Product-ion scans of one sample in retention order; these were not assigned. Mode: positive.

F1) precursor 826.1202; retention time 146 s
126.0541 / 4; 138.0557 / 9; 157.0543 / 3; 163.0708 / 4; 168.0622 / 6; 179.0329 / 5; 186.0797 / 7; 188.0728 / 44; 189.0737 / 13; 204.0853 / 18; 205.0975 / 26; 206.1021 / 6; 211.0948 / 3; 274.0943 / 4; 312.1081 / 4; 325.1137 / 6; 366.1408 / 4; 385.0791 / 3; 395.1701 / 3; 512.1871 / 4; 528.2107 / 3; 621.9208 / 6; 621.9640 / 7; 622.0300 / 100; 622.9077 / 3; 623.0438 / 9; 624.0300 / 3

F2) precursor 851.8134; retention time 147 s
96.0452 / 3; 98.0337 / 3; 101.0645 / 3; 121.0278 / 4; 126.0563 / 3; 138.0532 / 6; 148.0433 / 3; 166.0505 / 3; 168.0391 / 3; 168.0655 / 10; 186.0739 / 5; 204.0860 / 82; 205.0870 / 4; 207.0950 / 3; 215.0464 / 4; 229.1592 / 5; 232.0833 / 5; 256.0773 / 6; 274.0519 / 4; 274.0924 / 100; 275.0909 / 13; 276.0487 / 3; 276.1075 / 5; 292.1018 / 55; 293.0961 / 7; 366.1431 / 58; 367.1420 / 17; 368.1527 / 3; 389.1354 / 4; 405.1592 / 3; 453.1456 / 3; 554.2048 / 4; 657.1623 / 4; 657.2363 / 7; 658.2371 / 3; 690.2596 / 5

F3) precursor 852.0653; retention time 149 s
103.0344 / 2; 116.0683 / 2; 138.0558 / 4; 154.0536 / 2; 163.0677 / 3; 167.0325 / 8; 168.0648 / 21; 169.0698 / 3; 186.0791 / 9; 197.0467 / 8; 204.0869 / 55; 205.0919 / 2; 215.0491 / 3; 229.1525 / 8; 230.1570 / 5; 232.0840 / 4; 256.0752 / 7; 274.0910 / 100; 275.0955 / 12; 292.1039 / 38; 293.1053 / 3; 334.0740 / 3; 366.1379 / 42; 367.1418 / 8; 369.1461 / 4; 454.1584 / 4; 455.1652 / 4; 509.1604 / 2; 528.2023 / 4; 529.2216 / 3; 587.2375 / 2; 657.2327 / 8; 658.2805 / 3; 690.2623 / 3; 731.2747 / 3; 755.2972 / 3

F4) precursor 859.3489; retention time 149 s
96.0462 / 5; 138.0532 / 6; 145.0509 / 13; 163.0599 / 41; 164.0638 / 7; 168.0688 / 7; 173.0904 / 27; 174.0903 / 8; 186.0741 / 12; 196.0613 / 4; 197.0446 / 6; 204.0857 / 100; 205.0906 / 16; 241.0847 / 4; 274.0894 / 29; 274.1339 / 6; 275.0930 / 7; 292.1035 / 24; 303.1800 / 4; 325.1109 / 24; 366.0861 / 6; 366.1391 / 51; 367.1436 / 12; 431.1924 / 6; 454.2176 / 6; 501.2703 / 8; 528.1985 / 7; 532.2617 / 15; 535.2291 / 7; 535.2755 / 5; 690.2111 / 4; 690.2548 / 8; 704.3414 / 48; 705.3541 / 19; 706.3530 / 14; 852.2924 / 10

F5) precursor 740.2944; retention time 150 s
126.0545 / 10; 133.0509 / 5; 138.0158 / 6; 138.0531 / 44; 139.0615 / 7; 168.0634 / 32; 169.0676 / 7; 181.0732 / 6; 186.0755 / 21; 187.1133 / 5; 204.0859 / 100; 205.0925 / 11; 289.1036 / 7; 366.1383 / 60; 367.1416 / 19; 383.1562 / 6; 395.1919 / 9; 413.2063 / 5; 431.2136 / 6; 439.1663 / 5; 528.2046 / 8; 569.2192 / 6; 595.2711 / 5; 659.7778 / 7

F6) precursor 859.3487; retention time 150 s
126.0541 / 5; 138.0543 / 10; 145.0495 / 12; 163.0598 / 66; 164.0617 / 5; 168.0668 / 7; 173.0908 / 26; 174.0954 / 4; 186.0795 / 6; 204.0865 / 100; 205.0906 / 12; 206.0895 / 4; 274.1377 / 12; 292.0982 / 3; 325.1145 / 21; 326.1094 / 3; 366.1411 / 46; 367.1437 / 8; 431.2080 / 4; 454.2142 / 9; 454.7215 / 8; 501.2623 / 9; 528.1942 / 16; 529.1930 / 4; 532.2589 / 13; 533.2602 / 5; 535.2405 / 8; 535.7470 / 4; 690.2416 / 9; 691.2480 / 3; 704.3438 / 67; 705.3485 / 23; 706.3430 / 5; 735.3432 / 4; 852.3035 / 7; 853.2743 / 3

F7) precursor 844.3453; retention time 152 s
115.0396 / 4; 126.0531 / 7; 138.0498 / 4; 145.0558 / 7; 163.0599 / 31; 164.0658 / 6; 168.0645 / 7; 173.0906 / 38; 184.0896 / 5; 186.0784 / 5; 187.0765 / 5; 204.0852 / 100; 205.0892 / 18; 225.1326 / 6; 274.1417 / 6; 292.1076 / 4; 295.1026 / 25; 325.1131 / 35; 366.1364 / 32; 367.1065 / 8; 367.1446 / 17; 368.1296 / 5; 454.2199 / 13; 502.2633 / 4; 528.1826 / 12; 529.2010 / 5; 532.2326 / 6; 532.2812 / 9; 535.2314 / 9; 609.2795 / 7; 690.2430 / 7; 704.3574 / 49; 705.3467 / 12; 706.3652 / 7; 707.3561 / 5; 735.3436 / 6

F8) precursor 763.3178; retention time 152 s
85.0288 / 9; 126.0540 / 8; 138.0525 / 18; 145.0463 / 11; 163.0596 / 42; 164.0650 / 10; 168.0679 / 9; 173.0911 / 47; 186.0789 / 19; 204.0864 / 100; 205.0887 / 12; 231.0501 / 3; 241.0705 / 7; 274.1398 / 20; 275.1399 / 5; 295.0984 / 6; 325.1167 / 7; 329.1898 / 6; 366.1381 / 31; 413.2018 / 4; 431.2113 / 9; 433.2200 / 4; 454.7237 / 6; 501.2703 / 14; 502.2792 / 6; 528.1990 / 6; 532.2582 / 19; 535.2484 / 3; 535.7324 / 3; 539.2435 / 4; 686.3262 / 4; 690.2515 / 5; 704.2661 / 4; 704.3496 / 59; 705.3492 / 9; 706.3256 / 3

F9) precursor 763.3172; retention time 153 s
115.0368 / 4; 126.0558 / 5; 127.0369 / 6; 138.0540 / 13; 145.0529 / 4; 163.0601 / 29; 168.0619 / 8; 173.0915 / 32; 186.0744 / 14; 204.0868 / 100; 205.0934 / 9; 206.0910 / 4; 241.0683 / 4; 274.1395 / 13; 295.1003 / 4; 307.1045 / 2; 325.1145 / 3; 366.1401 / 30; 367.1453 / 5; 368.1324 / 6; 369.1324 / 2; 370.1359 / 2; 431.1905 / 3; 431.2193 / 4; 454.2142 / 4; 454.7099 / 3; 501.2647 / 8; 502.2761 / 4; 528.1915 / 9; 532.1978 / 4; 532.2736 / 13; 533.2609 / 4; 634.3035 / 3; 704.3441 / 43; 705.3425 / 15; 706.3474 / 3

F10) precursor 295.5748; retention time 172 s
84.0441 / 5; 84.0818 / 6; 86.0997 / 6; 88.0318 / 7; 106.0704 / 14; 114.0360 / 9; 120.0078 / 8; 122.0273 / 8; 123.0299 / 12; 128.0507 / 7; 130.0892 / 9; 133.0814 / 5; 133.9784 / 6; 145.0716 / 13; 146.0603 / 8; 150.0768 / 100; 151.0789 / 22; 151.9911 / 10; 157.0773 / 6; 160.0405 / 17; 161.1047 / 7; 162.0377 / 6; 173.0737 / 12; 174.0588 / 14; 176.0690 / 7; 193.0406 / 6; 201.0725 / 7; 213.1308 / 6; 214.0681 / 6; 218.0227 / 6; 222.0011 / 6; 243.0261 / 7; 246.1858 / 6; 250.1846 / 6; 252.1777 / 7; 267.0734 / 7

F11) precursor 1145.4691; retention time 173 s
168.0657 / 11; 204.0848 / 18; 233.1535 / 30; 234.1537 / 8; 265.1178 / 12; 266.1119 / 7; 274.0876 / 6; 275.0898 / 8; 366.1507 / 10; 407.1617 / 6; 479.2006 / 7; 479.2436 / 7; 493.2037 / 6; 497.2599 / 100; 498.2611 / 21; 499.2308 / 8; 499.2614 / 9; 528.1661 / 6; 539.2769 / 9; 659.3072 / 9; 660.3079 / 10; 821.3665 / 25; 822.3558 / 14; 835.2645 / 5; 1145.4608 / 6

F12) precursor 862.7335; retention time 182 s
100.0757 / 24; 109.0480 / 6; 118.0873 / 25; 126.0894 / 9; 127.0742 / 22; 144.1003 / 100; 145.1044 / 10; 173.0907 / 5; 204.0750 / 9; 207.0746 / 11; 211.0563 / 8; 240.1211 / 6; 241.1334 / 5; 362.1172 / 6; 481.1651 / 5; 569.3016 / 6

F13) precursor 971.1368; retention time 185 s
106.0648 / 18; 160.0422 / 17; 174.0576 / 15; 191.0799 / 6; 192.0480 / 20; 193.0492 / 3; 194.0367 / 2; 211.0725 / 3; 333.0942 / 4; 350.1160 / 73; 351.1225 / 15; 352.1097 / 6; 471.1330 / 3; 546.1714 / 2; 622.0279 / 100; 623.0311 / 16

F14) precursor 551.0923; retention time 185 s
106.0650 / 100; 107.0706 / 7; 115.0251 / 6; 134.0591 / 8; 146.0591 / 15; 160.0430 / 67; 173.0723 / 12; 174.0564 / 15; 191.0819 / 83; 192.0863 / 9; 201.0660 / 36; 202.0692 / 8; 210.0584 / 10; 213.0710 / 9; 215.0819 / 6; 217.0381 / 9; 222.0590 / 8; 238.0520 / 9; 241.0652 / 9; 249.0689 / 29; 250.0755 / 7; 259.0713 / 39; 261.0908 / 7; 267.0789 / 21; 277.0616 / 18; 278.0468 / 33; 287.0880 / 15; 294.0864 / 8; 295.0734 / 26; 312.0993 / 82; 313.1073 / 21; 314.0988 / 6; 322.0837 / 6; 333.0885 / 81; 334.0936 / 17; 471.1394 / 10

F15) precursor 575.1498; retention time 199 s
86.0982 / 5; 95.0885 / 5; 109.0246 / 8; 119.0774 / 5; 126.0507 / 7; 136.0728 / 4; 144.0477 / 6; 160.0399 / 12; 160.0785 / 5; 162.0536 / 32; 163.0385 / 5; 163.0568 / 5; 167.0775 / 5; 188.0340 / 100; 189.0420 / 8; 190.0536 / 10; 191.0491 / 6; 198.0966 / 5; 206.0060 / 5; 206.0420 / 5; 208.0610 / 18; 211.1570 / 5; 213.1258 / 5; 217.0847 / 11; 218.1260 / 4; 244.1407 / 5; 245.0567 / 7; 245.0819 / 8; 269.0795 / 5; 302.0697 / 6; 343.1949 / 5; 350.0519 / 4; 357.1527 / 4; 410.1101 / 5; 476.1899 / 4; 511.1185 / 5

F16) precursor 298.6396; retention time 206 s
82.0513 / 5; 93.0438 / 6; 95.0507 / 10; 96.0621 / 6; 103.0497 / 5; 110.0726 / 44; 111.0787 / 5; 114.0851 / 5; 117.0329 / 9; 121.0650 / 4; 124.0370 / 5; 130.1110 / 5; 136.0524 / 9; 136.0727 / 7; 137.0731 / 6; 139.0461 / 6; 145.0270 / 45; 146.0276 / 7; 149.0488 / 4; 151.0737 / 5; 151.1044 / 5; 156.0780 / 23; 157.0224 / 9; 159.0594 / 5; 177.0540 / 100; 178.0545 / 8; 187.0425 / 5; 189.1290 / 5; 192.1058 / 5; 193.1396 / 5; 203.1170 / 6; 204.0880 / 5; 244.1640 / 5; 248.1341 / 10; 255.0999 / 5; 271.1135 / 7

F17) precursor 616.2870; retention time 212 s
145.0278 / 12; 147.0441 / 15; 150.0908 / 10; 154.0855 / 3; 159.0848 / 4; 163.0394 / 7; 177.0539 / 100; 178.0592 / 6; 180.1014 / 7; 204.1014 / 7; 211.1159 / 3; 213.1285 / 4; 216.1245 / 8; 219.1114 / 4; 220.0952 / 4; 221.1287 / 4; 234.1341 / 5; 235.0809 / 3; 261.1620 / 3; 265.1513 / 5; 275.1696 / 5; 289.1542 / 4; 291.1685 / 3; 308.1958 / 3; 326.1744 / 4; 370.2116 / 3; 382.2072 / 5; 386.2038 / 5; 388.2091 / 3; 398.2164 / 4; 416.2183 / 5; 437.2612 / 3; 441.1813 / 4; 532.2291 / 3; 562.2529 / 6; 563.2745 / 4

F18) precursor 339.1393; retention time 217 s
84.0740 / 6; 105.0378 / 8; 106.0397 / 6; 110.0528 / 7; 114.0675 / 6; 116.0749 / 11; 130.0844 / 13; 140.0839 / 6; 145.0292 / 67; 147.1189 / 6; 152.0203 / 6; 157.0680 / 6; 162.0741 / 6; 166.0845 / 10; 174.0703 / 7; 175.1281 / 7; 177.0548 / 100; 178.0605 / 15; 187.0709 / 8; 205.0610 / 6; 207.0756 / 7; 208.0629 / 6; 216.1043 / 6; 218.1147 / 6; 221.1056 / 10; 224.0634 / 6; 227.1162 / 6; 228.1004 / 20; 236.0965 / 9; 245.1008 / 13; 255.1273 / 8; 262.0848 / 6; 274.0602 / 6; 289.0811 / 7; 320.1974 / 7; 326.0251 / 6

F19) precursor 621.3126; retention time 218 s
116.0727 / 6; 120.0792 / 8; 125.9918 / 4; 177.0568 / 24; 220.1180 / 6; 222.0965 / 4; 263.1368 / 21; 264.1388 / 4; 265.1526 / 14; 267.1720 / 4; 274.9405 / 5; 279.1347 / 6; 292.9221 / 5; 293.1480 / 8; 295.1644 / 24; 313.1765 / 5; 315.1918 / 4; 323.1596 / 13; 331.9546 / 11; 349.9683 / 5; 359.1749 / 5; 393.9721 / 22; 413.9810 / 11; 415.9689 / 12; 416.9668 / 6; 440.2139 / 4; 455.9912 / 20; 475.9966 / 22; 476.9935 / 5; 477.9894 / 30; 478.9836 / 6; 494.0085 / 7; 540.0069 / 100; 541.0032 / 9; 558.0149 / 40; 559.0215 / 5

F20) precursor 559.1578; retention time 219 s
101.0769 / 3; 109.0285 / 7; 110.0278 / 3; 120.0790 / 4; 134.0548 / 4; 144.1004 / 3; 145.0300 / 3; 146.0607 / 13; 147.0467 / 4; 148.0653 / 4; 154.1173 / 3; 162.0542 / 100; 163.0559 / 21; 174.0595 / 4; 175.0553 / 3; 177.0502 / 13; 190.0489 / 34; 191.0558 / 10; 192.0657 / 4; 199.0708 / 3; 204.0612 / 4; 208.0610 / 19; 218.1152 / 4; 225.0891 / 3; 229.1515 / 5; 231.1355 / 3; 241.1256 / 3; 251.1389 / 9; 252.1452 / 4; 261.1147 / 3; 269.1545 / 7; 271.1673 / 3; 279.1359 / 3; 297.1343 / 4; 312.1603 / 4; 477.2801 / 3

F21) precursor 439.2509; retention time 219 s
86.0944 / 12; 92.0655 / 9; 110.0690 / 11; 112.1094 / 12; 114.0548 / 9; 116.0730 / 14; 119.0871 / 10; 122.0496 / 7; 136.0776 / 12; 145.0710 / 7; 146.0615 / 10; 147.0428 / 94; 148.0455 / 15; 155.1180 / 7; 160.1189 / 7; 175.0770 / 10; 177.0515 / 13; 181.1194 / 8; 184.0725 / 13; 191.0617 / 9; 199.1402 / 15; 201.0607 / 7; 203.1201 / 9; 204.1021 / 100; 205.1137 / 12; 206.1168 / 29; 221.1262 / 9; 235.1290 / 12; 237.1678 / 9; 239.1520 / 7; 262.1779 / 8; 265.0988 / 10; 292.2029 / 13; 293.1992 / 10; 323.0906 / 10; 424.2253 / 8

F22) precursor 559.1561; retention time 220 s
114.0347 / 4; 116.0709 / 4; 120.0583 / 5; 128.0706 / 5; 143.1192 / 5; 145.0261 / 4; 146.0585 / 8; 151.1116 / 7; 162.0284 / 10; 162.0549 / 100; 163.0400 / 5; 163.0580 / 13; 172.0365 / 6; 177.0551 / 22; 182.0473 / 5; 190.0493 / 8; 192.0693 / 6; 193.1206 / 5; 197.0897 / 5; 213.1237 / 7; 221.1205 / 7; 229.1554 / 5; 232.0644 / 8; 233.1196 / 4; 249.1636 / 4; 251.1329 / 4; 269.1557 / 4; 279.1354 / 7; 280.2014 / 4; 287.1673 / 5; 289.1300 / 6; 297.1415 / 6; 377.1257 / 6; 431.1253 / 5; 457.1578 / 5; 521.3785 / 4

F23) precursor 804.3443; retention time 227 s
99.0483 / 6; 116.0703 / 7; 134.8560 / 7; 145.0519 / 7; 162.0560 / 9; 177.0545 / 9; 181.0620 / 6; 190.0522 / 7; 206.0522 / 6; 209.0717 / 7; 213.1276 / 10; 215.1461 / 7; 223.0735 / 8; 227.0943 / 8; 256.1060 / 7; 263.1379 / 9; 275.1577 / 10; 307.2043 / 7; 310.1052 / 8; 337.1626 / 6; 363.1797 / 13; 366.2314 / 7; 417.1304 / 7; 438.2458 / 8; 465.2189 / 10; 469.2634 / 9; 475.1218 / 7; 509.2206 / 7; 526.2273 / 6; 667.3088 / 6; 714.3203 / 6; 715.3374 / 9; 726.3983 / 6; 786.3373 / 10; 787.3491 / 7; 804.3462 / 100

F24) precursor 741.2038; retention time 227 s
116.0695 / 5; 141.0151 / 5; 147.1145 / 7; 172.0399 / 4; 177.0547 / 100; 178.0567 / 13; 190.0460 / 6; 195.0670 / 4; 205.0870 / 4; 207.0665 / 12; 208.0638 / 4; 261.0760 / 4; 263.1389 / 4; 268.1028 / 3; 271.0660 / 5; 301.0716 / 4; 307.0634 / 5; 337.0693 / 5; 337.1561 / 7; 339.1053 / 8; 355.0983 / 3; 361.0730 / 4; 362.2088 / 4; 380.0844 / 5; 409.0974 / 5; 427.1082 / 6; 433.0991 / 4; 478.2662 / 4; 513.1063 / 4; 553.1481 / 4; 585.1396 / 7; 626.3148 / 6; 651.1394 / 4; 651.1719 / 5; 675.1857 / 6; 705.1846 / 5

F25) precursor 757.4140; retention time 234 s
116.0711 / 9; 119.0868 / 5; 121.0665 / 6; 133.0308 / 4; 145.1032 / 5; 146.0678 / 6; 151.0381 / 5; 155.0959 / 4; 160.0406 / 4; 163.0621 / 5; 171.1145 / 4; 190.0523 / 9; 197.0789 / 5; 207.0637 / 16; 208.0691 / 9; 209.0839 / 5; 217.1200 / 6; 233.1732 / 5; 261.1613 / 6; 263.0919 / 6; 263.1384 / 9; 267.1735 / 6; 268.0810 / 5; 307.1739 / 8; 325.1434 / 4; 325.1761 / 7; 343.1960 / 4; 344.1945 / 4; 375.1543 / 5; 379.2092 / 100; 380.2128 / 19; 430.1371 / 5; 444.6932 / 4; 500.1210 / 4; 595.3310 / 4; 654.2401 / 5

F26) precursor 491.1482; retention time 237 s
98.0568 / 6; 98.0918 / 7; 120.0815 / 9; 135.0513 / 5; 145.0282 / 48; 147.0407 / 15; 150.0517 / 5; 152.0527 / 7; 157.0949 / 5; 161.0141 / 6; 164.0727 / 6; 175.1182 / 8; 177.0543 / 100; 178.0568 / 14; 191.0986 / 5; 195.0871 / 5; 204.1021 / 5; 221.1246 / 6; 225.0823 / 6; 227.0180 / 6; 229.1635 / 6; 233.1599 / 6; 234.1552 / 7; 265.0840 / 6; 290.0370 / 6; 298.0710 / 10; 300.1227 / 6; 301.1211 / 6; 321.1199 / 7; 324.1763 / 6; 361.1328 / 5; 367.0668 / 6; 388.2026 / 5; 393.2271 / 6; 396.2807 / 5; 471.2623 / 6

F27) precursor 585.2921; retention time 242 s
116.0732 / 7; 120.0798 / 10; 121.0728 / 3; 121.1006 / 4; 126.0533 / 9; 138.0533 / 7; 139.0605 / 4; 148.0344 / 4; 166.0504 / 100; 167.0555 / 15; 170.1173 / 5; 177.0610 / 4; 181.0944 / 6; 186.0836 / 4; 198.1106 / 5; 207.0674 / 3; 208.0654 / 4; 210.0748 / 7; 213.1236 / 9; 233.1625 / 4; 251.1447 / 4; 260.1347 / 4; 261.1541 / 4; 263.1360 / 7; 264.1415 / 5; 277.1545 / 5; 295.1646 / 26; 296.1666 / 6; 297.1553 / 19; 325.1563 / 12; 444.2258 / 3; 470.2300 / 3; 541.2538 / 5; 558.0235 / 4; 565.2379 / 4; 585.2952 / 12

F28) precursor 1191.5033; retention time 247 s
177.0548 / 16; 190.0537 / 11; 207.0618 / 9; 263.1532 / 6; 300.0923 / 7; 339.0997 / 7; 432.2442 / 6; 462.2662 / 36; 463.2714 / 15; 480.2809 / 55; 481.2818 / 24; 482.2585 / 7; 497.2646 / 7; 498.2891 / 100; 499.2960 / 35; 500.3104 / 7; 514.2686 / 8; 516.3065 / 19; 517.3010 / 7; 518.2968 / 7; 520.2920 / 7; 525.1177 / 7; 594.2462 / 8; 596.2475 / 9; 615.3463 / 7; 996.5763 / 10; 1013.5804 / 22; 1014.5838 / 15; 1031.5800 / 20; 1032.5726 / 13; 1033.5812 / 8; 1094.5394 / 6; 1111.5532 / 15; 1112.5482 / 21; 1113.5851 / 12; 1191.5031 / 11

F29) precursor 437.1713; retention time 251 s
95.0812 / 2; 129.0708 / 3; 145.0306 / 4; 147.0429 / 11; 161.0793 / 3; 189.1238 / 2; 204.1016 / 3; 260.7815 / 2; 305.0715 / 3; 306.0508 / 5; 308.0676 / 3; 316.0551 / 3; 318.0521 / 6; 319.0601 / 4; 320.0840 / 5; 321.0718 / 2; 323.0888 / 3; 334.0435 / 5; 335.0727 / 3; 346.0684 / 3; 347.0869 / 2; 348.0867 / 7; 349.0661 / 13; 350.0701 / 5; 363.0717 / 4; 366.1029 / 11; 368.0996 / 2; 378.0426 / 3; 378.0952 / 100; 379.1000 / 17; 380.0938 / 4; 405.1253 / 3; 420.1392 / 11; 420.2331 / 2; 421.1472 / 6; 437.1744 / 3

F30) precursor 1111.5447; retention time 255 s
107.0922 / 5; 177.0551 / 8; 179.0662 / 5; 187.0722 / 5; 190.0527 / 12; 204.0890 / 6; 207.0676 / 22; 209.0692 / 5; 249.0785 / 5; 275.1467 / 5; 316.0872 / 8; 325.0993 / 8; 334.1029 / 5; 335.0954 / 5; 337.2620 / 5; 462.2193 / 7; 462.2693 / 50; 463.2708 / 9; 464.2807 / 8; 471.2246 / 6; 480.2745 / 91; 481.2789 / 21; 482.2787 / 5; 498.2883 / 100; 499.2951 / 16; 500.2941 / 18; 516.2971 / 32; 517.3118 / 10; 532.2578 / 5; 596.2626 / 5; 597.2449 / 5; 598.2550 / 5; 685.2269 / 7; 737.2503 / 5; 1031.5778 / 10; 1032.6182 / 5

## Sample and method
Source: Mus musculus
Instrument: maXis
Preparation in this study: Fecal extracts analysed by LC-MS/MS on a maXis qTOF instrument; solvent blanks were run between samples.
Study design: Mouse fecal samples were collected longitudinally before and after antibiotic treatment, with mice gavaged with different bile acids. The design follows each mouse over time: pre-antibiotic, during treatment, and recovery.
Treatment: antibiotics (ampicillin, vancomycin, neomycin, metronidazole) and bile acid gavage
Method: maXis qTOF, LC-MS/MS
Material: feces
Time: week 1
Title: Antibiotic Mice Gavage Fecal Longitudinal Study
